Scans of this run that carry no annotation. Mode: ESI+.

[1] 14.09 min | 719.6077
1) 666.6021 [100%]
2) 702.6226 [49%]
3) 719.6092 [40%]
4) 385.3301 [27%]
5) 684.6136 [23%]
6) 402.3583 [19%]
7) 384.3271 [18%]
8) 401.3521 [15%]

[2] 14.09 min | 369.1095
1) 327.0695 [100%]
2) 301.1340 [96%]
3) 109.1028 [77%]
4) 99.0498 [73%]
5) 216.9294 [54%]
6) 87.0428 [17%]

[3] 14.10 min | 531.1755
1) 531.1783 [100%]
2) 395.1842 [16%]
3) 105.0700 [1%]
4) 102.1273 [1%]
5) 150.1279 [1%]

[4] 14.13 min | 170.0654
1) 68.9839 [100%]
2) 86.9936 [35%]
3) 110.0092 [14%]
4) 66.0203 [12%]
5) 129.0388 [4%]
6) 84.9596 [4%]

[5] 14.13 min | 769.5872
1) 723.5779 [100%]
2) 769.5801 [75%]
3) 721.5333 [15%]
4) 721.5828 [14%]
5) 723.6216 [11%]
6) 474.8347 [10%]
7) 723.5245 [6%]
8) 724.5892 [5%]
9) 604.8074 [5%]

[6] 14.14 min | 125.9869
1) 84.9599 [100%]
2) 40.9733 [42%]
3) 71.9525 [31%]

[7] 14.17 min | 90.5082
1) 57.9356 [100%]
2) 83.9367 [22%]
3) 49.9892 [6%]
4) 41.0287 [6%]
5) 56.9661 [6%]
6) 40.0214 [4%]
7) 81.9363 [4%]

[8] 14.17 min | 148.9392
1) 57.9356 [100%]
2) 88.9522 [92%]
3) 58.9444 [60%]
4) 84.9631 [44%]
5) 65.0407 [40%]
6) 59.9302 [37%]
7) 98.9585 [31%]
8) 102.9303 [29%]
9) 85.9403 [15%]
10) 92.9032 [14%]

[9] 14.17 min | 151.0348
1) 68.9826 [100%]
2) 59.9307 [67%]
3) 66.0194 [65%]
4) 110.0080 [46%]
5) 60.9395 [29%]
6) 87.9335 [18%]
7) 63.9481 [8%]
8) 94.8999 [7%]
9) 76.9298 [6%]
10) 64.9319 [6%]

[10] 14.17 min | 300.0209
1) 198.9390 [100%]
2) 156.8890 [88%]
3) 84.9597 [85%]
4) 140.9149 [63%]
5) 214.9140 [48%]
6) 140.8951 [46%]
7) 170.9288 [16%]
8) 96.9260 [15%]
9) 232.9282 [9%]
10) 56.9678 [8%]

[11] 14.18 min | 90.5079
1) 57.9357 [100%]
2) 83.9375 [18%]
3) 81.9370 [13%]
4) 56.9653 [6%]
5) 84.9463 [6%]
6) 49.9870 [6%]
7) 73.9320 [5%]
8) 56.9686 [5%]
9) 85.9397 [5%]

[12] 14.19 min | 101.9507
1) 55.9588 [100%]
2) 71.9533 [36%]
3) 43.0219 [35%]
4) 101.9488 [25%]
5) 43.0554 [14%]
6) 41.0415 [12%]
7) 43.0630 [9%]
8) 60.0453 [8%]
9) 44.0530 [7%]
10) 57.9366 [7%]

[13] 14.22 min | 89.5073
1) 81.9383 [100%]
2) 55.9370 [29%]
3) 72.9391 [12%]
4) 71.9310 [5%]
5) 79.9409 [5%]
6) 82.9404 [4%]

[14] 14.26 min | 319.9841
1) 172.8618 [100%]
2) 202.8741 [84%]
3) 201.8658 [39%]
4) 218.8644 [36%]
5) 260.9048 [28%]
6) 219.8689 [22%]
7) 84.9596 [20%]
8) 278.8666 [16%]
9) 156.8886 [15%]
10) 202.8999 [11%]

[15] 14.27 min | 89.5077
1) 81.9373 [100%]
2) 55.9356 [40%]
3) 72.9386 [13%]
4) 82.9391 [5%]
5) 71.9306 [4%]

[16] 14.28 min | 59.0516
1) 43.0207 [100%]
2) 42.0123 [9%]
3) 59.0491 [7%]

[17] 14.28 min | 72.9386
1) 43.0211 [100%]
2) 55.9388 [57%]
3) 55.0554 [34%]
4) 72.9373 [30%]
5) 58.0444 [26%]
6) 49.9932 [20%]
7) 42.0117 [14%]
8) 45.0401 [9%]

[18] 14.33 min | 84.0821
1) 42.0373 [100%]
2) 41.0417 [32%]
3) 43.0574 [17%]
4) 57.9361 [14%]

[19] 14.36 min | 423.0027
1) 172.8632 [100%]
2) 230.9065 [84%]
3) 274.9607 [54%]
4) 274.8011 [38%]
5) 216.8861 [36%]
6) 318.7868 [33%]
7) 189.8656 [32%]
8) 158.9781 [31%]
9) 273.7969 [31%]
10) 262.8977 [26%]

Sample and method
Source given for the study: unidentified soil organisms
Acquired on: TripleTOF 5600
This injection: material: soil; method: positive mode, TripleTOF 5600
Data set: Nitrogen deposition soil samples
Keywords: untargeted soil metabolomics
Repository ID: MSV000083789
